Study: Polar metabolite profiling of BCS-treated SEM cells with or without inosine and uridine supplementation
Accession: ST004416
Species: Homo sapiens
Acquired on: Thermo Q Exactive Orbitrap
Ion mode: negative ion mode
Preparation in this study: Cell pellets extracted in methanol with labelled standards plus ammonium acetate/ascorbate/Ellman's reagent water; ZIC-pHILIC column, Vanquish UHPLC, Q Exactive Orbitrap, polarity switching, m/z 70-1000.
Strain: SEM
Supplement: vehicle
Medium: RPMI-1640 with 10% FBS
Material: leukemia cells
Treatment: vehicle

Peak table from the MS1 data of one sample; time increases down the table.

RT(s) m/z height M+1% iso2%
470 383.063 1.5e6 16 -
470 381.084 4.4e5 - -
470 378.073 1.7e5 - -
470 351.073 1.6e5 - -
470 128.984 1.1e5 - -
471 348.062 1.4e6 - -
471 439.090 6.5e5 - -
471 134.867 5.0e5 - -
471 212.003 4.3e5 - -
471 402.013 4.1e5 - -
471 223.046 2.4e5 - -
471 469.100 2.0e5 - -
471 438.093 1.3e5 - -
471 158.994 1.2e5 - -
472 195.811 1.3e6 - -
472 255.992 1.2e6 - -
472 160.843 8.1e5 - -
472 379.068 5.7e5 - -
472 437.074 2.6e5 - -
472 310.049 2.0e5 - -
472 421.077 1.7e5 - -
472 356.055 1.5e5 - -
472 291.968 1.4e5 - -
473 432.024 4.4e5 - -
473 462.077 2.0e5 - -
473 513.089 1.2e5 - -
473 226.939 1.2e5 - -
473 344.031 1.1e5 - -
473 497.095 1.1e5 - -
473 373.077 9.0e4 - -
474 381.048 1.4e6 12 -
474 409.043 6.6e5 - -
474 698.081 5.5e5 - -
474 331.048 4.7e5 - -
474 495.079 3.9e5 - -
474 351.038 3.7e5 - -
474 308.052 2.2e5 - -
474 128.000 9.8e4 - -
475 334.075 7.7e5 - -
475 383.985 5.5e5 - -
475 465.069 3.8e5 - -
475 272.943 3.5e5 - -
475 460.077 2.3e5 - -
475 222.765 2.3e5 - -
475 224.763 2.1e5 - -
475 170.010 1.9e5 - -
475 409.079 1.9e5 - -
475 178.816 1.7e5 - -
475 451.089 1.5e5 - -
475 379.088 1.5e5 - -
475 433.079 1.3e5 - -
475 176.818 1.1e5 - -
477 168.044 4.5e5 - -
477 419.064 3.7e5 - -
477 256.949 3.7e5 - -
477 254.951 3.5e5 - -
477 270.945 3.0e5 - -
477 563.949 2.6e5 - -
477 467.085 1.8e5 - -
477 171.007 1.5e5 - -
477 224.941 1.4e5 - -
477 78.919 8.2e4 - -
478 662.103 1.2e6 29 -
478 461.074 1.0e6 - -
478 212.076 3.4e5 - -
478 76.970 2.2e5 - -
478 333.027 1.5e5 - -
478 144.032 1.2e5 - -
478 203.057 1.2e5 - -
478 137.026 1.2e5 - -
478 84.009 1.1e5 - -
478 227.202 1.0e5 - -
478 181.992 8.6e4 - -
479 540.052 8.8e5 21 -
479 251.077 3.4e5 - -
479 417.048 2.7e5 - -
479 166.055 2.3e5 - -
479 167.000 2.0e5 - -
479 297.153 1.9e5 - -
479 305.032 1.8e5 - -
479 382.965 1.6e5 - -
480 335.062 9.7e5 - -
480 255.233 8.0e5 - -
480 283.264 4.0e5 - -
480 445.042 4.0e5 - -
480 327.033 1.8e5 - -
480 418.067 1.1e5 - -
480 136.042 1.0e5 - -
480 407.044 9.9e4 - -
480 112.005 9.7e4 - -
481 112.989 1.0e6 - -
481 408.058 7.9e5 - -
481 151.005 6.9e5 - -
481 346.046 6.8e5 - -
481 80.965 6.6e5 - -
481 232.983 4.9e5 - -
481 165.020 4.4e5 - -
481 407.063 4.4e5 - -
481 146.047 3.1e5 - -
481 441.088 2.7e5 - -
481 374.053 2.4e5 - -
481 319.067 1.0e5 - -
482 169.015 1.5e6 - -
482 429.048 1.4e6 - -
482 127.053 1.2e6 - -
482 449.074 1.0e6 - -
482 392.051 7.1e5 - -
482 421.062 6.7e5 - -
482 317.032 4.3e5 - -
482 287.041 4.3e5 - -
482 264.072 2.5e5 - -
482 839.141 2.0e5 - -
483 479.084 5.9e5 - -
483 428.052 4.5e5 - -
483 390.048 4.4e5 - -
485 276.987 1.2e6 - -
485 350.975 9.0e5 - -
486 369.056 5.9e5 - -
486 386.065 5.7e5 - -
488 607.937 1.3e6 - -
488 114.029 4.8e5 - -
489 126.004 1.4e6 - -
489 322.021 1.2e6 - -
489 271.004 1.1e6 - -
489 174.734 7.8e5 - -
491 174.780 1.4e6 - -
493 487.200 1.2e6 - -
495 390.036 8.2e5 - -
496 549.057 8.2e5 - -
498 131.036 1.6e6 - -
500 117.009 1.7e6 - -
500 157.015 1.5e6 - -
501 393.013 1.6e6 - -
501 88.012 1.3e6 - -
501 72.993 7.7e5 - -
502 174.781 1.7e6 - -
502 389.012 1.4e6 - -
503 361.047 1.5e6 - -
503 176.090 1.4e6 - -
503 73.029 1.3e6 - -
503 261.061 7.7e5 - -
504 501.215 1.2e6 - -
504 234.992 1.0e6 - -
505 395.063 1.5e6 - -
508 131.047 1.1e6 - -
508 710.158 8.9e5 - -
511 124.000 1.1e6 - -
511 175.967 9.7e5 - -
512 893.225 1.3e6 - -
513 219.052 7.1e5 - -
513 507.079 5.7e5 - -
514 247.046 1.4e6 - -
514 173.923 1.2e6 - -
514 102.056 9.3e5 - -
516 175.052 1.3e6 - -
516 409.099 1.2e6 - -
516 390.081 1.0e6 - -
516 291.036 6.5e5 - -
516 76.970 4.1e5 - -
517 244.059 1.3e6 - -
517 214.049 1.1e6 - -
517 391.088 6.8e5 - -
517 550.117 5.9e5 - -
517 176.091 5.0e5 - -
517 106.997 4.2e5 - -
518 185.987 1.0e6 - -
518 451.090 7.3e5 - -
518 251.041 5.2e5 - -
518 334.075 5.0e5 - -
518 177.041 3.8e5 - -
518 74.025 3.5e5 - -
519 407.063 8.8e5 - -
519 392.064 5.4e5 - -
519 168.013 4.0e5 - -
520 573.031 9.4e5 - -
520 197.007 7.8e5 - -
520 154.016 7.5e5 - -
520 287.041 7.2e5 - -
520 295.067 5.6e5 - -
520 115.007 4.5e5 - -
520 462.078 3.3e5 - -
521 686.123 6.3e5 - -
521 364.991 4.9e5 - -
521 349.059 3.9e5 - -
521 198.986 3.3e5 - -
521 174.780 3.0e5 - -
522 155.994 1.0e6 - -
522 251.024 7.0e5 - -
522 156.003 2.8e5 - -
522 175.069 2.7e5 - -
522 317.032 2.4e5 - -
524 396.998 5.8e5 - -
524 104.036 4.5e5 - -
524 619.098 4.3e5 - -
524 174.014 2.9e5 - -
524 174.984 2.5e5 - -
524 125.026 2.5e5 - -
525 261.072 1.1e6 - -
525 175.006 8.1e5 - -
525 214.986 3.4e5 - -
